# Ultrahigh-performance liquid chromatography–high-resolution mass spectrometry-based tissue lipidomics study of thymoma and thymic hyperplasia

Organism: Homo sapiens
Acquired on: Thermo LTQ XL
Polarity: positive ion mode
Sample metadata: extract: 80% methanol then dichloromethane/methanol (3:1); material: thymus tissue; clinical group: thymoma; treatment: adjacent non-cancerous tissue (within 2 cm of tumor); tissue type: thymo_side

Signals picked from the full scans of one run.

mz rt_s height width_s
1048.871 1027 9.4e3 13
384.365 1028 1.7e4 16
902.753 1028 1.6e4 5
920.826 1028 1.3e4 12
954.847 1029 3.9e4 13
338.333 1029 1.9e4 15
603.497 1029 1.5e4 9
980.863 1029 1.2e4 14
223.149 1029 1.0e4 8
916.830 1030 4.8e4 10
872.718 1030 1.8e4 13
840.794 1030 9.3e3 9
429.511 1031 1.5e4 16
920.856 1031 8.7e3 6
876.747 1032 1.7e4 5
857.734 1032 1.1e4 7
175.163 1032 7.8e3 16
838.786 1033 5.9e4 12
238.095 1033 8.0e3 14
199.984 1034 1.4e4 7
930.821 1034 7.3e3 11
121.120 1036 1.8e4 6
429.414 1036 1.0e4 7
875.818 1036 9.6e3 14
103.429 1037 2.8e4 7
199.982 1037 1.8e4 8
384.365 1037 1.6e4 15
102.125 1037 1.5e4 8
874.830 1037 7.7e3 9
909.787 1038 6.5e4 11
198.111 1038 1.9e4 5
900.751 1038 1.1e4 7
102.131 1038 9.0e3 7
925.761 1039 4.5e4 8
956.862 1039 2.7e4 15
100.762 1039 2.7e4 5
935.801 1039 1.1e4 11
951.779 1039 8.2e3 8
853.805 1040 5.7e4 8
883.771 1040 3.7e4 7
